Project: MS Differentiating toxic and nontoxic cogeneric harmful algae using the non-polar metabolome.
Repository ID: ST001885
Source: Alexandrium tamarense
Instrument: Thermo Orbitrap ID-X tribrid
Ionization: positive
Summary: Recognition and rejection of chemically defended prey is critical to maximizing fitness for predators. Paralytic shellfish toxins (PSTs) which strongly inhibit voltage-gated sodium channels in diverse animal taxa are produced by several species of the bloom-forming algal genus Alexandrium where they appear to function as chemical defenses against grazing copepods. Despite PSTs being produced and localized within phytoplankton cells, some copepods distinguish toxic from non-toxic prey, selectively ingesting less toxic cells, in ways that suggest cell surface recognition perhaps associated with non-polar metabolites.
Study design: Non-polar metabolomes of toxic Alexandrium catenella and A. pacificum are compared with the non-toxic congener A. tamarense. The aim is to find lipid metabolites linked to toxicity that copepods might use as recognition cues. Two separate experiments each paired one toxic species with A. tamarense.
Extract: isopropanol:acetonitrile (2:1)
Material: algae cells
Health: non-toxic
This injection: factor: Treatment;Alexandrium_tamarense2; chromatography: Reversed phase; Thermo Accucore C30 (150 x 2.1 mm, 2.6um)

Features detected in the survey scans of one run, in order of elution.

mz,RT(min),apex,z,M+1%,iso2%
938.854,9.06,8.6e5,1,53,16
1147.967,9.07,4.2e6,-,-,-
1202.938,9.07,1.4e6,1,37,-
1584.218,9.07,6.3e5,1,87,60
1028.864,9.08,4.1e6,1,80,27
928.833,9.08,3.8e6,1,61,25
981.858,9.08,1.4e6,1,22,9
983.804,9.09,2.2e6,1,69,25
1048.927,9.09,2.0e6,1,68,29
1062.943,9.09,1.5e6,1,71,26
982.916,9.09,1.3e6,1,66,35
996.932,9.09,8.4e5,1,69,29
917.793,9.09,8.1e5,1,85,23
907.773,9.10,4.5e6,1,59,23
986.911,9.10,3.8e6,1,79,27
864.802,9.10,1.6e6,1,67,26
1888.635,9.10,6.4e5,1,71,30
957.788,9.11,5.1e6,1,73,25
1036.927,9.11,3.5e6,1,76,33
1072.947,9.11,9.0e5,1,70,-
1837.616,9.11,8.5e5,1,93,76
1098.955,9.12,8.7e5,1,18,-
1158.958,9.12,8.5e5,1,85,42
808.776,9.13,2.3e6,1,58,16
1222.995,9.14,2.9e6,1,84,38
862.822,9.15,4.0e6,1,58,18
1172.979,9.15,3.1e6,1,88,-
926.817,9.15,1.3e6,1,61,-
852.838,9.15,1.2e6,1,71,21
1044.917,9.15,1.1e6,1,70,-
932.901,9.15,9.7e5,1,65,26
866.854,9.15,9.7e5,1,58,21
1199.997,9.15,5.7e5,1,51,-
1101.903,9.16,1.6e6,1,81,22
787.715,9.16,1.4e6,1,51,12
1030.880,9.16,7.8e5,1,70,19
1177.934,9.16,7.6e5,1,82,40
946.916,9.16,7.5e5,1,56,22
1227.950,9.16,7.3e5,1,79,-
841.762,9.16,6.8e5,1,71,25
867.778,9.16,6.1e5,1,70,-
836.807,9.17,3.7e6,1,58,20
1150.986,9.17,1.0e6,1,27,-
906.885,9.17,9.5e5,1,68,26
1175.997,9.17,5.6e5,1,48,19
1070.932,9.17,2.2e6,1,69,27
1009.820,9.17,9.3e5,1,94,31
1181.042,9.17,8.3e5,1,70,-
920.901,9.17,8.1e5,1,60,23
1075.888,9.17,6.0e5,1,72,-
1074.942,9.17,5.5e5,1,90,-
1167.026,9.18,9.2e5,1,105,-
1153.934,9.18,8.6e5,1,92,37
834.791,9.19,4.6e6,1,58,-
839.747,9.19,8.8e5,1,57,-
904.869,9.19,6.6e5,1,60,-
413.266,9.20,1.4e6,1,28,-
1059.835,9.20,8.0e5,1,64,30
893.794,9.20,5.5e5,1,60,16
301.141,9.20,5.5e5,-,-,-
958.916,9.21,8.1e5,1,61,24
888.838,9.22,3.2e6,1,61,22
1500.253,9.23,8.9e5,1,136,63
761.621,9.23,5.5e5,1,63,19
1495.298,9.24,4.7e6,1,117,70
1127.919,9.24,1.6e6,-,-,-
954.849,9.25,2.1e6,1,65,-
1249.011,9.26,7.2e5,1,87,-
1622.405,9.27,5.6e5,1,106,74
1617.450,9.28,1.9e6,1,110,66
928.833,9.28,4.9e6,1,66,16
1739.601,9.28,4.8e6,1,120,76
934.880,9.28,1.5e6,1,60,-
1744.556,9.28,1.3e6,1,123,83
808.776,9.28,1.1e6,1,69,24
579.535,9.28,6.3e5,-,-,-
1765.617,9.28,6.3e5,1,120,110
906.849,9.29,1.4e6,1,89,38
1713.585,9.29,1.2e6,1,116,72
910.822,9.29,8.5e5,1,69,23
920.864,9.29,7.5e5,1,58,-
1080.896,9.30,2.2e6,1,74,32
1159.000,9.30,1.0e6,1,77,33
922.880,9.31,3.1e6,1,68,25
936.896,9.31,2.4e6,1,64,25
1098.963,9.31,1.3e6,-,-,-
1022.932,9.31,6.1e5,1,43,-
1032.911,9.32,1.9e6,1,77,22
857.757,9.32,1.7e6,1,52,20
1128.922,9.32,1.3e6,-,-,-
1148.979,9.33,3.8e6,1,89,36
1048.948,9.33,2.5e6,1,77,-
806.796,9.33,2.5e6,1,57,17
1074.963,9.33,1.8e6,1,59,86
876.875,9.33,1.2e6,1,66,-
938.854,9.33,1.1e6,1,72,-
1090.989,9.33,8.6e5,1,74,29
890.890,9.33,7.9e5,1,52,23
1020.916,9.33,6.7e5,1,69,-
794.681,9.34,3.2e6,1,64,24
988.927,9.34,1.6e6,1,72,30
962.854,9.34,1.4e6,1,64,-
974.911,9.35,2.1e6,1,73,29
909.788,9.35,1.5e6,1,67,18
1395.265,9.35,1.3e6,1,117,56
706.650,9.36,1.1e6,1,59,13
1016.901,9.36,8.3e5,1,85,32
956.855,9.36,7.1e5,-,-,-
1184.958,9.37,4.4e6,1,76,34
1174.995,9.37,1.8e6,-,-,-
1046.932,9.37,8.1e5,1,52,-
1207.057,9.37,8.0e5,1,94,-
1251.026,9.37,6.8e5,1,83,-
479.392,9.38,2.4e6,-,-,-
1193.042,9.38,1.2e6,1,75,-
1185.016,9.38,1.1e6,1,90,35
458.420,9.38,9.3e5,-,-,-
1100.979,9.39,3.3e6,1,74,34
1105.934,9.39,6.5e5,1,74,-
1171.057,9.39,5.6e5,1,72,35
1175.998,9.40,1.3e6,-,-,-
1006.880,9.41,5.2e6,1,68,21
1072.948,9.41,3.0e6,1,67,-
1129.934,9.41,2.2e6,1,76,28
1195.057,9.41,1.8e6,1,78,30
1209.073,9.41,1.2e6,1,93,42
841.762,9.41,1.1e6,1,58,16
892.833,9.41,9.2e5,1,56,13
1010.948,9.41,9.0e5,1,69,30
1024.963,9.41,5.7e5,1,80,33
1277.042,9.41,5.7e5,1,84,44
1177.010,9.42,5.2e6,1,87,41
1098.964,9.42,2.9e6,1,67,-
1000.927,9.42,1.8e6,1,74,26
1203.026,9.42,1.4e6,1,97,-
1014.943,9.42,1.4e6,1,65,-
920.901,9.42,1.3e6,-,-,-
1050.943,9.42,1.1e6,1,86,31
935.804,9.42,9.8e5,1,66,24
1064.958,9.42,9.3e5,1,80,36
985.820,9.42,8.6e5,1,74,27
1181.966,9.42,7.0e5,1,98,39
1247.089,9.42,6.7e5,1,73,44
954.849,9.43,3.6e6,1,70,-
960.932,9.43,2.3e6,1,70,23
906.885,9.43,2.1e6,1,65,22
880.869,9.43,2.1e6,1,51,16
974.948,9.43,1.6e6,1,62,25
921.904,9.43,1.3e6,1,27,-
895.809,9.43,9.4e5,1,72,18
537.524,9.43,8.5e5,1,42,-
313.274,9.43,6.5e5,1,24,-
894.885,9.44,1.4e6,1,66,19
934.916,9.44,1.3e6,1,68,23
815.747,9.44,1.1e6,1,45,11
948.932,9.44,1.1e6,1,62,32
1303.058,9.45,7.0e5,1,83,48
1155.950,9.46,1.8e6,1,77,35
1221.073,9.46,1.7e6,1,87,38
1201.011,9.46,8.2e5,1,97,-
1235.089,9.47,1.2e6,1,83,41
911.804,9.50,4.5e6,1,58,20
1795.663,9.50,1.6e6,1,128,91
934.880,9.50,8.1e5,1,47,30
962.911,9.50,8.0e5,1,61,-
1026.943,9.50,7.5e5,1,61,31
1107.950,9.50,6.7e5,1,74,-
1102.995,9.51,4.9e6,1,76,31
1076.979,9.51,4.1e6,1,78,29
1048.948,9.51,1.5e6,1,73,-
1022.932,9.51,9.7e5,1,72,31
1034.926,9.51,8.4e5,1,59,20
1147.057,9.51,8.0e5,1,68,38
1173.073,9.51,7.5e5,1,80,-
938.854,9.51,6.6e5,1,54,-
806.796,9.51,3.1e6,1,52,15
1074.964,9.51,1.2e6,1,73,-
950.911,9.52,2.0e6,1,70,21
964.927,9.52,1.5e6,1,74,29
982.880,9.53,4.4e6,1,69,21
1319.234,9.53,3.9e6,1,102,54
1359.266,9.53,1.5e6,1,93,53
1307.234,9.53,1.0e6,1,88,48
1421.282,9.53,7.8e5,1,109,59
1129.010,9.54,3.2e6,1,82,33
770.681,9.54,2.5e6,1,66,14
668.634,9.54,9.0e5,1,53,-
1205.041,9.54,8.4e5,1,83,30
1002.942,9.54,8.2e5,1,88,28
1016.958,9.54,7.3e5,1,54,25
836.728,9.55,4.1e6,1,62,20
1293.219,9.55,3.3e6,1,96,44
1179.025,9.55,2.2e6,1,103,37
371.316,9.55,1.7e6,1,26,-
369.352,9.55,1.6e6,1,24,-
1333.250,9.55,8.9e5,1,102,67
1100.979,9.56,3.9e6,1,79,-
1267.203,9.56,1.4e6,1,88,51
338.342,9.56,9.3e5,1,29,-
1171.057,9.56,5.8e5,1,73,-
968.901,9.57,8.1e5,1,73,20
1039.866,9.57,5.8e5,1,76,-
1028.958,9.58,3.4e6,1,70,31
1078.974,9.58,3.3e6,1,65,28
1042.974,9.58,2.4e6,1,77,28
984.895,9.58,2.2e6,1,74,19
1092.989,9.58,2.1e6,1,76,32
1013.851,9.58,1.6e6,1,80,29
963.835,9.58,1.6e6,1,60,22
1105.993,9.58,8.4e5,1,41,-
1119.005,9.58,6.5e5,1,76,-
864.838,9.58,5.5e5,1,52,16
892.869,9.60,2.2e6,1,58,17
1060.927,9.60,6.3e5,1,78,26
908.901,9.61,1.0e6,1,69,22
922.916,9.61,7.4e5,1,70,25
843.778,9.61,6.5e5,1,48,-
1105.010,9.63,3.5e6,1,82,32
1076.979,9.63,2.2e6,1,76,28
1201.104,9.63,6.9e5,1,77,37
1175.089,9.63,6.7e5,1,83,33
1109.966,9.63,6.2e5,1,63,32
1215.120,9.63,5.4e5,1,77,44
1131.026,9.63,4.5e6,1,70,28
886.838,9.63,1.8e6,1,76,23
1050.964,9.63,9.2e5,1,67,29
1135.982,9.63,6.2e5,1,77,-
1102.995,9.64,1.1e6,1,84,-
1084.984,9.64,6.3e5,1,77,29
1004.958,9.66,3.9e6,1,68,24
1018.974,9.66,3.1e6,1,69,24
939.835,9.66,2.3e6,1,64,20
978.942,9.66,1.4e6,1,62,25
992.958,9.67,1.0e6,1,59,25
994.916,9.67,8.0e5,1,62,22
913.820,9.67,7.1e5,1,56,22
1241.021,9.68,1.5e6,1,98,42
986.911,9.68,1.1e6,1,67,-
965.851,9.68,7.3e5,1,65,16
1111.000,9.68,6.6e5,1,79,28
1030.974,9.69,1.0e6,1,77,24
1044.989,9.69,8.0e5,1,68,31
1403.328,9.71,3.5e6,1,95,55
996.932,9.73,3.1e6,1,69,28
1036.927,9.73,9.5e5,1,69,26
1377.313,9.74,2.2e6,1,98,48
1133.042,9.74,2.1e6,1,79,33
1088.958,9.74,1.4e6,1,74,31
279.159,9.74,1.4e6,-,-,-
920.901,9.74,8.7e5,1,70,19
1334.271,9.75,1.1e6,1,113,54
1351.297,9.75,9.4e5,1,125,62
866.854,9.76,2.8e6,1,65,15
1105.011,9.76,1.9e6,1,84,23
1078.995,9.76,5.7e5,1,59,23
988.927,9.79,1.7e6,1,59,18
1032.989,9.80,4.1e6,1,70,27
1047.005,9.80,2.9e6,1,80,29
936.896,9.81,3.8e6,1,59,19
967.866,9.81,2.8e6,1,62,22
338.342,9.90,6.6e5,-,-,-
1119.020,9.92,3.2e6,1,84,36
894.885,9.92,5.5e5,1,48,16
990.942,9.95,1.1e6,1,60,21
964.927,9.96,5.5e5,1,55,25
922.916,10.09,7.5e5,1,70,28
1301.166,10.18,6.0e5,1,104,50
493.408,10.63,1.5e6,-,-,-
492.405,10.73,4.4e6,-,-,-
413.266,11.68,3.9e6,1,26,-
301.141,11.68,1.7e6,-,-,-
393.297,11.68,5.9e5,1,23,-
814.620,11.72,3.2e6,1,55,-
700.628,11.72,7.1e5,1,35,-
922.786,11.73,1.6e6,1,57,-
822.755,11.73,1.3e6,1,48,-
868.739,11.73,1.2e6,1,62,-
876.802,11.73,1.1e6,-,-,-
918.755,11.73,1.0e6,1,69,-
896.770,11.73,9.1e5,1,64,-
872.771,11.73,7.8e5,-,-,-
846.755,11.73,6.9e5,-,-,-
894.755,11.74,9.0e5,1,67,-
968.770,11.74,8.8e5,1,67,-
818.724,11.74,6.4e5,1,59,12
844.739,11.74,5.6e5,1,59,-
226.951,11.74,2.5e6,1,3,-
430.914,11.74,2.0e6,1,7,3
702.864,11.74,1.6e6,1,11,-
566.889,11.74,1.5e6,1,9,-
634.876,11.74,1.5e6,-,-,-
498.901,11.74,1.5e6,1,12,-
362.926,11.74,1.3e6,1,6,-
838.838,11.74,1.2e6,1,10,-
770.851,11.74,1.0e6,-,-,-
906.826,11.74,9.6e5,1,14,-
974.813,11.74,8.8e5,1,12,-
1042.801,11.74,8.1e5,1,16,-
800.604,11.75,3.1e6,1,54,13
850.786,11.75,1.1e6,1,62,17
848.770,11.75,9.8e5,1,59,-
658.541,11.75,9.0e5,-,-,-
877.805,11.75,6.7e5,1,17,-
890.724,11.75,6.7e5,1,61,-
800.604,11.87,2.2e6,1,57,15
814.619,11.87,1.2e6,1,60,16
